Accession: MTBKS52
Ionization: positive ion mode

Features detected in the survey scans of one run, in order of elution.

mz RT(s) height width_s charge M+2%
562.539 956 5.9e1 22 - -
596.613 956 5.8e1 31 - -
674.662 956 3.1e1 12 - -
223.997 956 2.8e1 4 - -
284.918 956 2.6e1 10 - -
587.532 956 2.1e1 6 - -
673.649 956 1.8e1 5 - -
630.599 956 4.4e1 6 - -
610.626 956 4.4e1 5 - -
511.497 956 2.1e1 5 - -
612.657 956 2.1e1 6 - -
665.666 956 1.7e1 5 - -
497.486 956 1.7e1 5 - -
395.222 956 1.5e1 2 - -
441.320 956 1.3e1 6 - -
105.958 956 1.2e1 13 - -
513.532 956 1.1e1 4 - -
602.565 957 4.2e1 6 - -
609.609 957 4.2e1 6 - -
553.548 957 3.9e1 8 - -
510.504 957 3.5e1 8 - -
574.536 957 3.4e1 9 - -
586.546 957 2.9e1 5 - -
496.488 957 2.6e1 3 - -
489.405 957 1.2e1 4 - -
589.555 957 3.3e1 12 - -
498.510 957 2.7e1 14 - -
102.131 957 2.7e1 17 - -
649.660 957 2.5e1 3 - -
651.653 957 2.3e1 4 - -
661.643 957 2.0e1 8 - -
732.715 957 1.9e1 5 - -
573.516 957 1.6e1 3 - -
102.093 957 1.6e1 10 - -
593.583 958 4.2e1 14 - -
512.524 958 3.4e1 7 - -
614.569 958 3.4e1 13 - -
635.640 958 3.0e1 8 - -
563.541 958 2.6e1 3 - -
406.332 958 2.5e1 3 - -
570.471 958 1.2e1 3 - -
538.544 958 5.4e1 6 - -
662.659 958 4.2e1 6 - -
688.681 958 3.2e1 5 - -
103.959 958 2.5e1 21 - -
645.630 958 2.5e1 6 - -
686.640 958 2.4e1 5 - -
708.726 958 1.9e1 7 - -
699.673 958 1.8e1 3 - -
927.221 958 1.5e1 4 - -
481.448 958 1.0e1 5 - -
524.530 959 4.5e1 9 - -
658.645 959 2.9e1 5 - -
604.589 959 5.8e1 6 - -
616.582 959 4.2e1 8 - -
534.510 959 3.8e1 16 - -
526.545 959 3.4e1 9 - -
576.551 960 5.5e1 22 - -
664.672 960 4.2e1 4 - -
145.958 960 2.8e1 9 - -
572.534 960 2.2e1 7 - -
273.174 960 2.1e1 7 - -
182.197 960 2.1e1 5 - -
523.505 960 1.9e1 5 - -
466.441 960 1.5e1 3 - -
634.626 960 5.3e1 5 - -
581.588 960 4.4e1 4 - -
690.684 960 3.9e1 5 - -
607.603 960 3.8e1 7 - -
146.982 960 3.3e1 5 - -
186.982 960 2.4e1 4 - -
700.673 960 2.3e1 6 - -
511.516 960 1.8e1 5 - -
528.547 960 1.8e1 4 - -
332.301 961 4.6e1 3 - -
311.726 961 3.5e1 3 - -
471.262 961 2.2e1 6 - -
406.345 961 2.0e1 3 - -
671.630 961 1.4e1 5 - -
545.492 961 1.1e1 4 - -
185.121 961 1.0e1 6 - -
310.736 961 6.1e1 3 - -
646.633 961 4.9e1 7 - -
311.799 961 3.1e1 4 - -
508.493 961 2.9e1 10 - -
561.520 961 2.6e1 6 - -
734.751 961 9.9e0 4 - -
366.233 961 9.9e0 3 - -
618.601 962 5.9e1 25 - -
656.628 962 3.1e1 6 - -
637.645 962 2.3e1 9 - -
684.651 962 2.1e1 2 - -
245.878 962 1.7e1 4 - -
115.963 962 1.1e1 3 - -
507.274 962 5.4e1 10 - -
200.170 962 4.4e1 4 - -
508.493 962 2.9e1 10 - -
611.632 962 2.3e1 5 - -
532.493 962 2.2e1 6 - -
718.714 962 2.0e1 8 - -
